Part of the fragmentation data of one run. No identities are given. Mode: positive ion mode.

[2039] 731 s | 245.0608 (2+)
• 70.0659 [100]
• 86.0971 [4]
• 95.0247 [3]
• 112.0510 [29]
• 125.0000 [3]
• 184.0734 [14]
• 215.5087 [3]
• 264.0398 [8]

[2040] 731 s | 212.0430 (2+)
• 58.0659 [59]
• 59.0500 [12]
• 70.0660 [7]
• 72.0815 [46]
• 88.0763 [13]
• 90.0556 [94]
• 90.0920 [34]
• 114.0666 [90]
• 122.9961 [14]
• 123.0114 [26]
• 123.9797 [19]
• 167.0213 [5]
• 168.0688 [8]
• 194.0327 [16]
• 195.0164 [18]
• 212.0449 [100]
• 215.6496 [5]

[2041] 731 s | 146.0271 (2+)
• 53.0625 [3]
• 57.2726 [3]
• 58.9958 [54]
• 59.7552 [3]
• 62.9298 [3]
• 86.9903 [15]
• 100.0221 [100]
• 100.5317 [4]
• 105.0014 [20]
• 108.6364 [3]
• 110.0847 [4]
• 146.0272 [37]

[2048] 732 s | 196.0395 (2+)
• 61.0025 [33]
• 83.3587 [3]
• 84.0447 [2]
• 89.0370 [22]
• 90.0004 [9]
• 94.0659 [2]
• 103.0259 [24]
• 108.0111 [11]
• 122.0605 [4]
• 132.9735 [2]
• 149.0310 [17]
• 150.0343 [100]
• 168.0653 [5]
• 178.0155 [3]
• 186.9455 [2]
• 196.0399 [16]
• 212.6608 [14]
• 212.6869 [15]

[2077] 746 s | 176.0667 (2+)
• 70.0659 [77]
• 88.0398 [5]
• 113.0714 [33]
• 114.0554 [5]
• 115.0870 [14]
• 116.0710 [6]
• 131.0453 [2]
• 134.0448 [3]
• 159.0765 [100]
• 176.0666 [13]

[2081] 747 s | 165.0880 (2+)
• 60.0573 [3]
• 87.0529 [2]
• 88.0605 [4]
• 89.0686 [16]
• 100.0561 [11]
• 102.0717 [8]
• 118.0795 [100]
• 165.0882 [32]

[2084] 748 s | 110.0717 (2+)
• 56.0503 [22]
• 63.0489 [11]
• 65.8250 [5]
• 73.7220 [4]
• 74.7235 [4]
• 81.0454 [6]
• 83.0610 [71]
• 92.1652 [5]
• 93.0455 [45]
• 93.4305 [5]
• 106.4645 [5]
• 110.0717 [100]
• 115.4076 [4]
• 126.0477 [5]

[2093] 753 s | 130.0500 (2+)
• 56.0502 [7]
• 62.6551 [2]
• 84.0451 [100]
• 85.0289 [5]
• 100.5269 [2]
• 130.0499 [19]

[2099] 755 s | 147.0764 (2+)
• 56.0503 [10]
• 63.8042 [4]
• 64.9280 [12]
• 68.8855 [4]
• 76.2843 [4]
• 84.0451 [100]
• 88.3574 [4]
• 123.9647 [31]
• 130.0502 [68]
• 147.0768 [4]

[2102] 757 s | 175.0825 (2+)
• 60.0564 [100]
• 70.0295 [11]
• 74.0241 [4]
• 87.0560 [39]
• 98.0241 [5]
• 99.0083 [7]
• 112.0511 [6]
• 115.0507 [7]
• 116.0348 [12]
• 130.0611 [4]
• 133.0613 [9]
• 140.0455 [3]
• 157.0723 [5]
• 158.0561 [25]
• 175.0827 [50]

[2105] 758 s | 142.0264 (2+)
• 58.0547 [33]
• 64.0902 [32]
• 78.2688 [39]
• 81.6961 [34]
• 85.0262 [29]
• 87.6872 [32]
• 115.4061 [31]
• 142.0265 [100]

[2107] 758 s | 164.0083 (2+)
• 82.7346 [4]
• 100.0249 [5]
• 102.0556 [5]
• 106.5683 [4]
• 117.0759 [7]
• 119.1155 [3]
• 120.9665 [100]
• 135.2070 [3]
• 137.4561 [4]
• 164.0085 [11]

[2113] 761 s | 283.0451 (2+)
• 142.0265 [100]
• 213.7489 [4]

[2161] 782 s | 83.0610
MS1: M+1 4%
• 60.4843 [31]
• 83.0610 [100]

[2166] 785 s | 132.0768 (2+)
• 52.4023 [2]
• 71.2329 [2]
• 85.3885 [2]
• 86.0606 [4]
• 87.0557 [5]
• 90.0556 [100]
• 90.6239 [2]
• 95.6419 [2]
• 114.0663 [3]
• 132.0770 [69]

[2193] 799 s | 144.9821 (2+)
• 61.1124 [3]
• 62.9298 [63]
• 94.2389 [3]
• 95.2541 [4]
• 100.5308 [4]
• 119.7630 [4]
• 121.9664 [100]
• 133.3347 [4]
• 144.9826 [8]
• 155.5517 [3]

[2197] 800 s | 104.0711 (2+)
• 57.0343 [18]
• 58.0659 [15]
• 59.3016 [12]
• 60.0815 [17]
• 69.0342 [39]
• 86.0606 [58]
• 87.0447 [100]
• 104.0711 [22]
• 115.4041 [13]
• 117.6921 [10]

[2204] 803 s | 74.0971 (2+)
• 56.0503 [1]
• 57.0708 [2]
• 68.1502 [1]
• 69.8303 [1]
• 74.0971 [100]
• 76.6699 [1]
• 93.7377 [1]

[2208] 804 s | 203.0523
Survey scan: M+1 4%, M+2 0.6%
• 86.9773 [4]
• 103.9142 [5]
• 186.9320 [6]
• 203.0525 [100]

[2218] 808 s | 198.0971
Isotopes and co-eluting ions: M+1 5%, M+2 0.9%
• 59.9707 [38]
• 95.0609 [85]
• 107.0488 [40]
• 109.0291 [46]
• 139.0393 [48]
• 152.0705 [100]
• 154.1335 [58]
• 154.9122 [39]
• 181.0495 [49]

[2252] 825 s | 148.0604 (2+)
• 56.0503 [8]
• 63.9266 [4]
• 69.7908 [4]
• 84.0451 [100]
• 88.7357 [4]
• 102.0556 [29]
• 111.5577 [4]
• 130.0497 [21]
• 131.3360 [4]
• 138.5159 [4]
• 148.0610 [6]
• 157.0790 [5]

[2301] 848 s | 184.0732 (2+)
• 56.0503 [2]
• 58.0661 [1]
• 60.0815 [8]
• 62.5064 [1]
• 71.0737 [11]
• 77.9765 [1]
• 86.0971 [35]
• 88.9828 [1]
• 95.9489 [1]
• 98.9847 [16]
• 104.1077 [2]
• 125.0003 [20]
• 157.0721 [1]
• 184.0735 [100]
• 186.9647 [1]
• 194.9169 [1]

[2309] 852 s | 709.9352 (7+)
• 56.0503 [3]
• 60.0452 [5]
• 70.0659 [14]
• 84.0450 [8]
• 84.0814 [26]
• 86.0970 [4]
• 88.0401 [1]
• 102.0555 [3]
• 106.0500 [5]
• 129.1024 [12]
• 303.3094 [3]
• 303.3530 [3]
• 700.1228 [2]
• 703.6525 [1]
• 709.9315 [100]
• 3343.0503 [1]
• 4353.0767 [1]
• 4451.5488 [2]

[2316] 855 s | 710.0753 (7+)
• 56.0503 [4]
• 60.0452 [5]
• 70.0658 [14]
• 84.0450 [9]
• 84.0814 [31]
• 86.0969 [4]
• 102.0552 [3]
• 106.0504 [5]
• 129.1024 [9]
• 130.1058 [2]
• 303.3161 [5]
• 661.3373 [2]
• 699.3359 [3]
• 699.6420 [2]
• 707.3657 [2]
• 707.5083 [3]
• 707.6479 [2]
• 710.0743 [100]

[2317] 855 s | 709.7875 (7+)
• 56.0502 [3]
• 60.0453 [6]
• 70.0658 [14]
• 84.0450 [8]
• 84.0814 [31]
• 86.0969 [4]
• 102.0553 [4]
• 106.0500 [5]
• 129.1025 [13]
• 133.8446 [2]
• 279.2598 [2]
• 303.3025 [2]
• 303.3450 [5]
• 661.5408 [2]
• 699.2125 [2]
• 699.4039 [3]
• 709.7870 [100]
• 1413.8630 [2]

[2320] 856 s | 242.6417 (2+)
• 58.0659 [32]
• 84.0814 [35]
• 88.0400 [49]
• 116.0346 [12]
• 134.0448 [19]
• 153.6122 [21]
• 185.1286 [41]
• 197.6445 [10]
• 224.8960 [7]
• 233.6375 [12]
• 234.1290 [9]
• 240.1711 [16]
• 242.6425 [100]
• 303.3409 [17]
• 306.2174 [16]
• 334.2137 [14]
• 351.2397 [19]
• 369.2512 [22]

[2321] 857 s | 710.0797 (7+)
• 56.0502 [4]
• 60.0452 [5]
• 70.0658 [14]
• 71.0689 [1]
• 84.0451 [9]
• 84.0814 [32]
• 86.0968 [5]
• 102.0552 [4]
• 106.0500 [4]
• 129.1024 [14]
• 217.0812 [1]
• 303.3300 [7]
• 700.2375 [2]
• 703.6500 [2]
• 710.0735 [100]
• 810.5759 [2]
• 2146.4272 [1]
• 2408.2903 [2]

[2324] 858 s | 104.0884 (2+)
• 58.0659 [11]
• 59.0737 [3]
• 60.0815 [100]

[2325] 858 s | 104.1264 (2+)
• 58.0659 [11]
• 59.0737 [3]
• 60.0815 [100]

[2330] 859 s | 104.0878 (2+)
• 58.0659 [12]
• 59.0737 [4]
• 60.0815 [100]

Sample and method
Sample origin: Mus musculus
Mass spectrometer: Thermo Q Exactive HF hybrid Orbitrap
Preparation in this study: Retinas (six pooled per replicate) bead-homogenized, extracted with 80% methanol, dried, reconstituted in water; HILIC (SeQuant ZIC-pHILIC) LC-MS/MS on Q Exactive HF Orbitrap.
This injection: extract: 80% methanol; health: hyperglycemia-associated retinopathy (phase I ROP model); material: Retina; strain: C57BL/6J; method: HILIC; SeQuant ZIC-pHILIC (150 x 2.1mm, 5um); treatment: streptozotocin 50 mg/kg/day i.p. P1-P9; time: postnatal day 10
Project: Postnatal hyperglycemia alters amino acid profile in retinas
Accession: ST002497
